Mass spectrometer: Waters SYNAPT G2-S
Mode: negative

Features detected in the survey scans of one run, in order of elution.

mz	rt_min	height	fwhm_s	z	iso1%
528.859	3.35	4.2e2	11	-	-
565.807	3.35	2.1e2	13	-	-
323.221	3.36	3.4e2	12	-	-
453.926	3.36	2.9e2	31	-	-
145.931	3.36	2.3e2	23	-	-
354.924	3.36	2.2e2	16	-	-
167.033	3.38	1.0e3	5	-	-
235.020	3.38	4.6e2	5	-	-
602.863	3.38	3.2e2	38	-	-
544.826	3.38	2.7e2	40	-	-
496.887	3.38	2.4e2	14	-	-
250.965	3.38	2.1e2	8	-	-
602.828	3.40	3.8e2	19	-	-
234.873	3.40	3.1e2	9	-	-
702.786	3.40	2.5e2	31	-	-
533.834	3.40	2.3e2	10	-	-
243.946	3.40	2.2e2	7	-	-
494.909	3.42	2.8e2	11	-	-
790.821	3.42	2.6e2	17	-	-
230.956	3.42	2.2e2	6	-	-
718.850	3.42	2.1e2	16	-	-
351.252	3.43	3.2e2	7	-	-
836.752	3.45	2.5e2	9	-	-
565.808	3.45	2.4e2	12	-	-
543.823	3.45	2.1e2	14	-	-
326.902	3.47	3.2e2	38	-	-
502.893	3.47	2.5e2	13	-	-
254.906	3.47	2.1e2	19	-	-
298.942	3.48	1.0e3	24	-	-
150.938	3.48	2.3e2	10	-	-
132.927	3.48	2.2e2	14	-	-
322.908	3.51	4.3e2	12	-	-
416.896	3.51	2.1e2	13	-	-
434.917	3.53	5.9e2	14	-	-
654.844	3.53	5.1e2	57	-	-
211.908	3.53	3.6e2	18	-	-
534.880	3.53	3.6e2	17	-	-
722.836	3.55	2.9e2	18	-	-
421.808	3.55	2.7e2	8	-	-
89.025	3.55	2.4e2	36	-	-
349.236	3.55	2.2e2	56	-	-
116.929	3.55	2.2e2	17	-	-
340.867	3.56	4.2e2	13	-	-
176.960	3.56	2.7e2	7	-	-
458.877	3.56	2.6e2	13	-	-
323.855	3.56	2.5e2	13	-	-
497.820	3.56	2.3e2	24	-	-
252.938	3.56	2.2e2	9	-	-
520.865	3.56	2.2e2	11	-	-
254.919	3.58	6.2e2	23	-	-
724.871	3.58	3.1e2	20	-	-
320.925	3.58	2.9e2	12	-	-
300.903	3.58	2.6e2	21	-	-
465.843	3.58	2.3e2	17	-	-
648.825	3.60	4.1e2	10	-	-
349.853	3.60	2.3e2	27	-	-
388.912	3.62	3.8e2	21	-	-
308.100	3.62	3.2e2	9	-	-
238.870	3.62	3.1e2	17	-	-
254.927	3.62	3.0e2	16	-	-
502.903	3.63	4.7e2	16	-	-
397.863	3.63	3.1e2	6	-	-
376.904	3.63	2.8e2	15	-	-
360.973	3.63	2.3e2	6	-	-
408.855	3.65	3.0e2	21	-	-
576.863	3.65	2.8e2	33	-	-
243.947	3.65	2.7e2	18	-	-
245.877	3.65	2.6e2	24	-	-
624.846	3.65	2.4e2	9	-	-
489.800	3.67	3.3e2	10	-	-
452.881	3.67	2.6e2	28	-	-
612.812	3.67	2.4e2	35	-	-
488.892	3.67	2.4e2	30	-	-
252.937	3.67	2.3e2	7	-	-
451.883	3.67	2.1e2	15	-	-
592.872	3.70	6.2e2	34	-	-
434.912	3.70	5.2e2	7	-	-
322.904	3.70	4.2e2	17	-	-
290.891	3.70	2.7e2	13	-	-
282.252	3.70	2.2e2	18	-	-
592.877	3.71	5.1e2	9	-	-
317.880	3.71	3.5e2	45	-	-
210.905	3.71	2.6e2	12	-	-
598.847	3.71	2.3e2	14	-	-
512.853	3.73	3.7e2	38	-	-
360.975	3.73	2.7e2	16	-	-
245.043	3.73	2.6e2	31	-	-
321.857	3.75	6.7e2	35	-	-
164.928	3.75	4.3e2	19	-	-
497.816	3.75	3.2e2	7	-	-
324.898	3.75	3.0e2	11	-	-
664.834	3.75	2.5e2	17	-	-
385.872	3.75	2.5e2	31	-	-
214.913	3.75	2.4e2	11	-	-
244.883	3.76	4.3e2	16	-	-
660.866	3.76	3.7e2	11	-	-
262.927	3.76	3.1e2	64	-	-
341.865	3.76	3.1e2	27	-	-
521.913	3.76	2.8e2	32	-	-
290.883	3.76	2.4e2	12	-	-
226.965	3.76	2.1e2	15	-	-
502.901	3.78	5.5e2	8	-	-
565.806	3.78	2.2e2	4	-	-
633.788	3.78	2.1e2	7	-	-
258.916	3.80	4.0e2	16	-	-
234.872	3.80	3.6e2	14	-	-
519.870	3.82	2.4e2	60	-	-
156.895	3.82	2.2e2	32	-	-
362.852	3.82	2.2e2	13	-	-
196.920	3.83	2.2e2	9	-	-
588.855	3.83	2.1e2	13	-	-
718.853	3.85	2.9e2	35	-	-
326.903	3.85	2.7e2	26	-	-
316.884	3.85	2.4e2	12	-	-
676.828	3.85	2.2e2	11	-	-
240.911	3.88	6.2e2	59	-	-
390.893	3.88	4.1e2	7	-	-
440.892	3.88	3.2e2	10	-	-
618.833	3.88	3.1e2	21	-	-
308.912	3.88	3.0e2	10	-	-
256.237	3.90	2.9e2	15	-	-
792.857	3.90	2.8e2	18	-	-
146.939	3.90	2.8e2	16	-	-
290.891	3.91	4.1e2	5	-	-
529.790	3.91	4.0e2	20	-	-
510.881	3.91	2.7e2	50	-	-
358.935	3.91	2.4e2	17	-	-
796.834	3.91	2.4e2	11	-	-
379.855	3.91	2.1e2	7	-	-
507.809	3.93	3.2e2	30	-	-
488.894	3.93	2.3e2	13	-	-
224.939	3.95	1.5e3	236	-	-
716.819	3.95	3.8e2	6	-	-
323.220	3.95	3.2e2	28	-	-
686.811	3.95	2.9e2	39	-	-
692.833	3.95	2.8e2	43	-	-
176.961	3.95	2.3e2	11	-	-
376.876	3.95	2.2e2	14	-	-
290.948	3.98	5.1e2	47	-	-
254.906	3.98	2.3e2	20	-	-
466.889	4.00	5.5e2	50	-	-
526.869	4.00	2.6e2	8	-	-
417.844	4.00	2.6e2	6	-	-
489.800	4.00	2.3e2	35	-	-
702.776	4.00	2.2e2	14	-	-
654.838	4.02	4.2e2	11	-	-
408.856	4.02	3.4e2	7	-	-
318.951	4.02	2.9e2	8	-	-
89.025	4.02	2.7e2	23	-	-
586.856	4.03	9.5e2	88	-	-
254.916	4.03	7.0e2	18	-	-
368.893	4.03	3.5e2	6	-	-
276.949	4.03	2.9e2	7	-	-
465.848	4.03	2.4e2	27	-	-
279.856	4.03	2.3e2	26	-	-
656.884	4.06	7.0e2	114	-	-
306.919	4.06	6.3e2	136	-	-
160.893	4.06	3.6e2	5	-	-
589.900	4.06	2.6e2	21	-	-
379.919	4.06	2.5e2	12	-	-
624.849	4.06	2.4e2	18	-	-
644.851	4.06	2.1e2	26	-	-
602.859	4.08	3.6e2	19	-	-
670.816	4.08	3.5e2	11	-	-
442.893	4.08	2.9e2	39	-	-
308.918	4.08	2.5e2	19	-	-
362.851	4.08	2.4e2	10	-	-
434.916	4.10	4.5e2	16	-	-
510.879	4.10	3.0e2	62	-	-
365.888	4.10	2.6e2	45	-	-
248.900	4.10	2.5e2	31	-	-
476.835	4.10	2.3e2	9	-	-
744.814	4.10	2.2e2	31	-	-
269.047	4.11	3.3e2	7	-	-
430.834	4.11	3.0e2	16	-	-
475.836	4.11	3.0e2	29	-	-
482.853	4.11	2.4e2	40	-	-
582.880	4.13	9.5e2	168	-	-
654.845	4.13	5.9e2	35	-	-
385.938	4.13	3.8e2	15	-	-
592.877	4.13	2.9e2	12	-	-
148.957	4.13	2.4e2	19	-	-
340.868	4.15	3.7e2	17	-	-
324.861	4.15	3.3e2	33	-	-
308.892	4.15	3.1e2	22	-	-
576.866	4.15	2.5e2	32	-	-
181.977	4.16	3.0e2	12	-	-
738.797	4.16	2.4e2	26	-	-
232.916	4.16	2.2e2	19	-	-
170.944	4.18	2.3e2	11	-	-
252.937	4.18	2.3e2	14	-	-
261.847	4.18	2.3e2	17	-	-
812.798	4.18	2.2e2	10	-	-
248.910	4.18	2.2e2	9	-	-
366.930	4.20	7.2e2	41	-	-
580.839	4.20	3.8e2	23	-	-
566.811	4.20	2.7e2	29	-	-
376.902	4.20	2.4e2	15	-	-
291.883	4.20	2.3e2	10	-	-
434.908	4.22	3.2e2	18	-	-
